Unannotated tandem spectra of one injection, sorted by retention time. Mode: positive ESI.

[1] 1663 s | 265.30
105.0691|3
119.0820|3
139.1062|6
140.1148|17
152.1134|6
164.1136|4
166.1287|5
181.0975|3
182.1628|71
258.1335|100
259.1338|6
260.1291|24
261.1309|3
261.1377|3

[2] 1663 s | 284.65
57.0681|5
60.0796|20
73.0639|5
134.0938|6
140.1148|5
176.1424|49
182.1628|36
252.1151|100
253.1170|10
254.1119|26
258.1335|78
259.1338|5
259.1383|5
260.1313|22

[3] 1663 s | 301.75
119.0836|74
119.0866|53
121.0990|74
131.0806|61
131.0838|68
133.0958|61
133.0990|69
145.0989|62
157.0970|52
159.1182|58
171.1163|81
297.1783|67
297.1856|56
299.2026|100

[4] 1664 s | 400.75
107.0818|74
109.0989|59
119.0820|69
119.0851|66
121.0974|70
133.0990|65
145.0989|61
147.1131|61
147.1182|60
159.1112|55
185.1326|56
283.2622|100
393.2749|55
397.2327|58

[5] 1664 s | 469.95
144.0961|19
236.1460|100
435.1897|17
435.1956|17
435.2073|16
439.2789|18
447.2267|16
451.2706|18
453.2949|17
454.3477|41
454.3566|35
454.3626|20
455.2608|16
459.2565|15

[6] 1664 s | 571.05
104.1029|13
184.0682|20
236.1503|36
502.3552|13
515.2562|10
515.2880|11
520.3548|100
521.3544|26
521.3672|33
539.2546|15
539.2938|10
561.2919|10
563.2927|12
568.3319|15

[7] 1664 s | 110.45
55.9327|21
57.9336|100
58.0641|28
59.0718|10
59.9295|33
62.9277|26
71.9284|46
72.9356|34
77.0370|12
79.0511|6
81.9366|8
89.9370|8
91.0535|10
98.9598|7

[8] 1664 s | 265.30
138.0997|4
139.1062|8
140.1148|21
143.0834|4
152.1152|8
164.1136|5
166.1287|7
181.0994|4
182.1628|89
190.0685|4
258.1335|100
259.1360|6
259.1451|4
260.1291|29

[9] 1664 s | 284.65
60.0796|18
73.0639|6
134.0954|8
140.1148|5
176.1424|59
177.1444|5
182.1628|41
252.1129|100
253.1147|10
253.1192|11
254.1119|27
258.1335|88
259.1360|5
260.1291|19

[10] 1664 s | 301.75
69.0688|66
93.0686|48
105.0677|100
107.0833|74
119.0836|76
121.0974|52
129.0663|75
131.0822|85
145.0972|66
157.0988|71
157.1023|59
171.1163|54
297.1783|50
299.1953|59

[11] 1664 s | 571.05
104.1057|13
184.0720|35
236.1482|33
502.3457|15
502.3615|11
513.2568|11
515.2721|11
517.2594|11
520.3612|100
521.3608|30
529.2796|11
539.2383|16
550.3268|10
568.3386|18

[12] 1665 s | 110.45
55.9327|18
57.9337|100
58.0641|22
59.0719|10
59.9285|31
62.9277|27
64.9268|6
71.9284|41
72.9357|32
77.0358|9
81.9354|8
89.9384|8
91.0523|7
98.9585|7

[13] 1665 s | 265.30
125.0942|4
139.1064|6
140.1149|18
152.1136|7
157.0989|4
164.1156|4
166.1288|7
182.1610|78
183.1629|4
258.1338|100
259.1295|4
259.1385|7
259.1430|5
260.1316|30

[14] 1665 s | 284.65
60.0807|15
73.0628|5
134.0939|8
140.1149|6
176.1425|53
177.1445|5
182.1610|40
252.1131|100
253.1149|12
253.1194|11
254.1098|26
258.1338|80
259.1362|5
260.1316|20

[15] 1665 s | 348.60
69.0689|81
91.0523|52
95.0840|39
107.0834|43
119.0821|55
121.1006|41
133.0975|44
158.9732|100
160.9708|59
310.3442|93
332.3286|71
342.0705|47
342.0757|51
343.2243|40

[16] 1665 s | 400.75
81.0660|51
95.0826|49
107.0805|50
107.0863|50
109.1005|52
119.0837|52
121.0960|46
121.0991|51
133.0992|52
133.1040|46
135.1167|44
159.1113|45
283.2625|100
283.2672|55

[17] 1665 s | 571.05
104.1044|22
184.0703|32
236.1462|45
502.3493|15
520.3585|100
520.3777|48
521.3485|20
521.3581|32
521.3709|30
521.3806|16
539.2421|16
539.2486|14
568.3391|17
568.3458|18

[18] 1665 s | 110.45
55.9327|24
57.9337|100
58.0641|30
59.0708|14
59.9296|37
62.9277|33
64.9257|9
71.9284|45
72.9357|39
77.0371|15
81.9342|9
81.9367|10
89.9384|11
91.0523|10

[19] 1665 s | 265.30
119.0837|5
139.1031|4
139.1064|6
139.1097|5
140.1149|16
152.1153|8
157.0989|4
166.1288|7
182.1610|67
255.1112|5
258.1338|100
259.1340|6
259.1385|7
260.1316|26

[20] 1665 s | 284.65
60.0796|18
73.0628|6
134.0955|8
140.1133|6
176.1407|54
177.1445|5
182.1610|37
252.1153|100
253.1149|13
253.1194|10
254.1121|25
258.1338|75
259.1385|4
260.1293|20

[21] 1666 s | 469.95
144.0996|13
236.1484|100
439.2911|13
441.2618|12
443.2133|14
451.2859|12
453.1877|15
453.1937|12
454.3451|43
454.3540|32
455.3181|12
455.3391|14
455.3541|13
457.2824|12

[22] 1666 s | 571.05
104.1044|20
184.0684|21
184.0722|27
236.1462|42
236.1527|26
502.3556|20
520.3392|21
520.3552|100
520.3649|93
520.3809|35
521.3549|35
521.3645|40
521.3709|27
568.3324|19

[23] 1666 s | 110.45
55.9327|19
57.9337|100
58.0641|36
59.0719|13
59.9296|31
62.9277|33
71.9284|49
72.9356|46
77.0370|15
79.0524|9
81.9354|8
89.9384|12
91.0522|14
105.0677|8

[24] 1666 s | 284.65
57.0682|6
60.0796|21
73.0640|6
134.0955|10
140.1149|6
176.1406|65
177.1445|6
182.1610|44
252.1152|100
253.1149|11
254.1098|29
258.1337|76
259.1384|5
260.1315|22

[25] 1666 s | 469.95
236.1483|100
435.2134|20
435.2486|20
439.2881|19
449.2988|19
453.1846|19
453.1906|20
453.3042|19
454.3330|27
454.3480|45
454.3629|20
455.2761|19
455.3540|21
467.2763|20

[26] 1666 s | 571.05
184.0721|46
184.0760|24
236.1462|35
236.1505|37
520.3423|34
520.3551|71
520.3615|100
520.3807|23
521.3484|18
521.3612|28
521.3676|23
529.2800|21
568.3389|22
568.3456|24

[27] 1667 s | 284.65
57.0692|5
60.0796|19
73.0628|4
134.0938|9
140.1149|6
176.1406|51
177.1445|5
182.1629|41
252.1130|100
253.1171|11
254.1098|25
258.1337|73
259.1362|4
260.1315|19

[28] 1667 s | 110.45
55.9338|19
57.9337|100
58.0641|31
59.0719|12
59.9295|34
62.9277|29
65.0377|6
71.9284|46
72.9356|37
77.0370|12
81.9354|8
89.9371|8
91.0536|9
98.9598|8

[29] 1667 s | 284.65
57.0682|7
60.0796|26
73.0628|5
134.0938|7
140.1132|5
140.1182|5
176.1406|54
177.1444|5
182.1609|37
252.1129|100
253.1148|10
254.1120|27
258.1337|75
260.1314|20

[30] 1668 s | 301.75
93.0673|56
95.0812|60
95.0853|58
107.0848|59
119.0806|64
119.0852|62
121.0990|56
133.0991|59
145.0989|83
159.1130|100
159.1183|64
183.1115|58
297.1833|62
299.2003|57

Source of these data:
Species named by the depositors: Water
Method: in-house method, reversed-phase LC-HRMS
Material: river water passive sampler extract
Tags: Network
